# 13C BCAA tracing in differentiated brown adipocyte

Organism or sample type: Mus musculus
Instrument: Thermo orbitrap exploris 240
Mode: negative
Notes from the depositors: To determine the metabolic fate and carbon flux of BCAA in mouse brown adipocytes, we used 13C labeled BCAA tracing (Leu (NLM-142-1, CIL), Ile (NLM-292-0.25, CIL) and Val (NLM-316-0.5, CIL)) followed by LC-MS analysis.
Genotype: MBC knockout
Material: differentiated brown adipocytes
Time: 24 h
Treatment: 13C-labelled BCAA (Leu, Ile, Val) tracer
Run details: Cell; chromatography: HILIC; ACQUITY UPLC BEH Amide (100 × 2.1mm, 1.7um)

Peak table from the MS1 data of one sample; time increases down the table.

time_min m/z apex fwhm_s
7.65 196.9233 6.4e6 4
7.65 151.0612 3.6e6 48
7.65 196.9316 1.1e6 3
7.67 190.0349 9.9e6 5
7.67 606.0746 3.7e6 4
7.67 174.9374 2.6e6 5
7.67 187.0249 1.7e6 3
7.67 145.0418 1.3e6 5
7.67 189.0316 1.2e6 3
7.68 268.9739 2.8e6 3
7.69 171.0064 3.0e6 3
7.71 662.1020 5.5e6 3
7.72 89.0244 3.3e6 8
7.74 133.0143 5.7e6 5
7.75 333.0594 1.3e7 3
7.82 133.0143 4.4e6 12
7.82 325.0349 1.3e6 3
7.83 210.0285 5.5e6 4
7.83 212.9806 3.1e6 3
7.83 89.0244 3.0e6 7
7.83 421.0641 1.8e6 3
7.85 202.0788 1.0e7 9
7.85 565.0478 7.9e6 3
7.85 232.0105 1.2e6 5
7.85 291.9630 1.2e6 3
7.86 208.0454 6.1e6 6
7.87 89.0244 2.9e6 3
7.87 194.9059 1.6e6 19
7.89 89.0244 2.9e6 4
7.93 337.0826 2.0e6 5
7.97 89.0244 2.8e6 6
7.98 172.9579 1.2e6 3
7.98 235.9536 1.2e6 9
8.03 141.0170 1.5e6 10
8.05 235.9536 1.2e6 12
8.10 208.0454 3.7e6 8
8.11 194.9058 1.8e6 9
8.12 133.0143 3.0e6 11
8.15 191.0197 1.7e7 3
8.15 202.0788 8.4e6 9
8.19 191.0197 2.2e7 8
8.21 202.0788 9.0e6 5
8.22 194.9058 1.8e6 4
8.25 89.0244 3.4e6 5
8.27 202.0788 1.1e7 5
8.27 193.0264 2.8e6 4
8.27 579.0273 2.1e6 3
8.29 89.0244 3.6e6 5
8.31 141.0170 1.3e6 6
8.36 89.0244 3.9e6 7
8.36 505.9885 2.4e6 3
8.45 202.0788 1.1e7 33
8.45 208.0454 4.2e6 19
8.51 89.0244 4.0e6 7
8.56 194.9058 4.7e6 19
8.56 172.9579 1.7e6 7
8.63 172.9579 2.4e6 4
8.66 89.0244 3.8e6 3
8.67 141.0170 1.3e6 13
8.72 172.9579 4.3e6 7
8.74 89.0244 3.8e6 3
8.75 141.0170 1.4e6 4
8.77 194.9059 3.3e6 7
8.77 235.9536 1.7e6 21
8.79 89.0244 3.9e6 5
8.81 172.9579 4.7e6 3
8.83 89.0244 4.0e6 12
8.85 201.0255 1.1e6 13
8.86 194.9059 3.3e6 3
8.92 141.0170 1.4e6 12
8.96 201.0255 1.2e6 7
9.00 194.9059 3.6e6 19
9.07 141.0170 1.4e6 8
9.08 202.0788 7.3e6 18
9.08 172.9579 4.9e6 7
9.10 235.9536 2.0e6 18
9.12 172.9579 5.0e6 3
9.15 89.0244 4.0e6 10
9.23 89.0244 3.9e6 8
9.23 141.0170 1.4e6 7
9.25 172.9579 5.3e6 7
9.25 155.0018 1.8e6 59
9.36 141.0170 1.3e6 4
9.37 201.0255 1.3e6 45
9.40 141.0170 1.4e6 3
9.44 89.0244 3.8e6 3
9.49 89.0244 3.9e6 7
9.52 141.0170 1.4e6 12
9.56 172.9579 6.0e6 15
9.59 194.9059 3.8e6 28
9.60 202.0788 7.9e6 43
9.67 141.0170 1.4e6 6
9.70 172.9579 5.9e6 4
9.70 89.0244 3.9e6 14
9.77 172.9579 5.9e6 3
9.77 89.0244 3.9e6 4
9.79 232.9791 1.2e6 68
9.81 141.0170 1.4e6 3
9.82 172.9579 6.0e6 4
9.85 235.9536 2.1e6 53
